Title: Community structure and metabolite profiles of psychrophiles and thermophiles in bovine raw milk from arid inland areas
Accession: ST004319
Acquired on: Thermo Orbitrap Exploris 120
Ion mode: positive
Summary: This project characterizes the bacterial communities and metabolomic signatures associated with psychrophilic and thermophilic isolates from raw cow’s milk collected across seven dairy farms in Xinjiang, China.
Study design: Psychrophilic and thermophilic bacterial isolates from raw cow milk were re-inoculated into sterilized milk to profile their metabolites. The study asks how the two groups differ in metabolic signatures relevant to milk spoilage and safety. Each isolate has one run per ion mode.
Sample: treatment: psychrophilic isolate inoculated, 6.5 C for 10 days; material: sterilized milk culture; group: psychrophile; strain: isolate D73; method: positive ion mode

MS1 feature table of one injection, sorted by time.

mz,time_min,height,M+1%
226.0842,1.18,7.4e4,-
144.1385,1.18,4.4e4,-
153.9981,1.19,1.5e5,-
112.0181,1.20,2.5e5,-
217.9570,1.22,7.0e4,-
112.0181,1.23,2.6e5,-
115.9643,1.23,2.0e5,-
209.9645,1.23,4.5e4,-
232.9806,1.23,2.0e5,-
111.5220,1.23,6.4e4,-
114.9672,1.24,5.2e4,-
346.2230,1.25,7.7e4,21
102.0131,1.25,4.8e4,-
287.8893,1.26,4.5e4,-
217.1050,1.27,3.8e5,10
114.9653,1.27,6.0e4,-
240.1810,1.27,5.0e4,-
125.9864,1.27,1.6e5,-
102.0131,1.27,5.1e4,-
227.9833,1.28,4.9e4,-
166.0865,1.29,7.1e4,-
156.9909,1.31,7.1e4,-
184.9612,1.31,8.4e4,-
199.9883,1.32,3.5e5,-
159.9619,1.32,6.7e4,-
128.9712,1.32,4.6e4,-
115.9642,1.33,1.9e5,-
130.0081,1.33,1.7e5,-
521.3359,1.33,1.3e5,34
485.3592,1.33,4.0e5,27
258.8869,1.34,5.0e4,-
159.9651,1.34,1.2e5,-
184.1699,1.34,6.3e4,-
113.0169,1.34,4.7e4,-
156.9663,1.35,2.4e5,-
394.1349,1.36,7.1e4,-
265.1964,1.36,5.5e4,-
112.0181,1.36,2.3e5,-
154.9672,1.36,1.5e5,-
236.9391,1.36,5.0e4,-
125.9864,1.38,1.6e5,-
187.9604,1.38,4.5e4,-
187.0943,1.39,1.0e5,-
117.9348,1.40,7.0e4,-
112.0181,1.41,2.3e5,-
171.9933,1.42,4.1e5,-
102.0131,1.43,4.7e4,-
110.5220,1.45,8.1e4,-
112.0181,1.46,2.3e5,-
102.0340,1.46,1.0e5,-
258.1704,1.47,2.2e5,16
125.9864,1.47,1.5e5,-
112.0181,1.48,2.2e5,-
347.2265,1.52,7.6e4,-
346.2230,1.54,4.0e5,-
111.0204,1.59,4.6e5,-
115.9643,1.61,1.5e5,6
239.1494,1.63,1.8e5,12
316.2124,1.65,8.9e4,-
111.9685,1.72,1.4e5,-
167.9774,1.73,1.6e5,-
114.0663,1.75,1.0e5,-
162.9984,1.78,2.6e5,-
190.9934,1.79,1.7e5,-
302.1967,1.79,5.9e4,26
115.9643,1.81,1.5e5,-
120.0238,1.85,1.2e5,-
102.0131,1.85,4.3e4,-
115.9643,1.89,1.4e5,-
114.9650,1.90,5.2e4,-
102.0131,1.93,4.7e4,-
199.1571,1.95,5.4e4,27
115.9643,1.95,1.3e5,-
114.9672,1.96,4.4e4,-
209.1387,1.98,2.4e5,12
231.1207,1.99,2.1e5,-
148.0188,2.00,8.1e4,-
115.9643,2.01,1.2e5,-
293.1914,2.08,4.9e4,-
265.1965,2.11,1.0e5,-
111.9685,2.11,1.2e5,-
125.9864,2.15,1.4e5,-
115.9642,2.16,1.2e5,14
124.0871,2.17,9.6e4,-
115.9642,2.18,1.2e5,-
114.9673,2.19,4.7e4,-
139.9824,2.19,3.5e5,-
115.9642,2.25,1.2e5,-
102.0131,2.28,4.3e4,-
300.7009,2.29,4.4e4,-
115.9642,2.33,1.1e5,-
111.0204,2.34,3.5e5,-
115.9642,2.37,1.0e5,-
283.1756,2.40,7.1e4,-
115.9642,2.43,1.1e5,-
300.1995,2.44,1.2e5,-
115.9642,2.47,1.2e5,-
115.9642,2.50,1.1e5,-
124.0871,2.53,9.6e4,-
115.9642,2.54,9.9e4,-
114.0664,2.54,9.3e4,-
115.9642,2.59,1.1e5,-
114.0915,2.64,3.2e5,-
115.9642,2.67,1.1e5,-
111.9685,2.68,1.2e5,-
115.9642,2.71,9.8e4,-
115.0949,2.73,3.6e5,6
227.1759,2.73,4.7e4,-
115.9642,2.73,1.1e5,11
115.9642,2.76,9.7e4,-
124.0871,2.78,9.9e4,-
115.9643,2.85,9.6e4,12
115.9642,2.90,9.6e4,-
114.0915,2.92,4.5e5,-
115.9642,2.92,1.0e5,-
114.0915,2.96,2.9e5,-
115.9642,3.00,9.0e4,-
253.1650,3.00,7.7e4,15
115.9642,3.02,8.8e4,-
264.1886,3.07,9.3e4,-
115.9643,3.08,1.0e5,-
126.9722,3.09,1.0e5,-
102.0915,3.14,5.9e4,-
114.0663,3.15,8.9e4,-
293.6932,3.17,8.0e4,-
585.3756,3.17,5.6e4,37
293.1915,3.19,2.2e5,-
115.9642,3.19,8.8e4,-
301.1416,3.20,1.4e5,-
131.1626,3.21,4.6e4,-
111.0204,3.25,3.2e5,-
115.9643,3.25,8.8e4,-
124.0871,3.28,1.5e5,-
202.1805,3.31,1.3e5,-
163.0392,3.32,1.6e5,15
111.0207,3.32,2.7e5,-
202.0479,3.32,9.3e4,-
252.1599,3.33,6.0e4,-
115.9642,3.34,8.7e4,-
192.1386,3.35,6.7e4,-
271.1782,3.35,2.2e5,38
768.5376,3.35,1.1e5,50
302.1967,3.35,5.5e4,-
327.2021,3.36,7.8e4,-
208.1336,3.36,7.5e4,-
344.2284,3.37,1.5e5,15
629.4017,3.37,8.8e4,44
315.2045,3.38,4.4e5,34
193.1386,3.38,4.9e4,-
124.0871,3.38,2.0e5,-
117.9350,3.38,4.3e4,-
113.0963,3.39,8.2e4,-
246.8474,3.39,7.5e4,36
126.9722,3.40,1.0e5,-
113.0963,3.40,7.7e4,-
310.5747,3.41,4.5e4,-
227.5000,3.41,4.0e5,41
340.7464,3.41,1.2e5,47
223.1544,3.42,2.1e5,11
245.1363,3.43,2.6e5,11
301.2022,3.43,6.4e4,-
280.8579,3.44,9.4e4,50
124.0871,3.44,2.3e5,-
115.9642,3.44,8.0e4,-
420.7833,3.44,4.9e4,61
394.1350,3.45,7.9e4,-
293.1914,3.45,1.9e5,36
124.0871,3.47,2.5e5,-
112.0181,3.47,1.5e5,-
223.4879,3.48,7.4e4,33
250.8474,3.48,4.9e4,73
868.5543,3.48,4.5e4,58
261.5228,3.48,6.2e4,63
434.7808,3.49,3.6e5,51
375.7674,3.49,4.4e4,-
270.8545,3.50,4.0e5,49
272.1511,3.50,5.1e4,-
456.7941,3.51,2.9e5,59
405.7781,3.51,2.1e5,52
412.7677,3.51,1.1e5,79
275.5142,3.51,2.9e5,49
286.2018,3.51,7.7e4,-
337.2179,3.51,6.0e4,57
171.0994,3.52,1.5e5,8
315.2045,3.52,2.1e5,-
256.1791,3.52,8.3e4,61
149.9776,3.53,7.7e4,-
111.0204,3.53,4.0e5,-
315.7062,3.54,7.8e4,-
635.3681,3.54,7.1e4,37
321.8932,3.54,6.4e4,-
241.6716,3.54,1.1e5,-
241.9225,3.55,6.6e4,-
278.1860,3.55,3.9e5,33
343.1995,3.55,5.3e4,46
322.2274,3.55,4.5e4,-
252.9290,3.56,4.3e5,-
504.3490,3.56,1.7e5,66
285.5298,3.56,4.7e4,57
114.0915,3.56,1.5e5,-
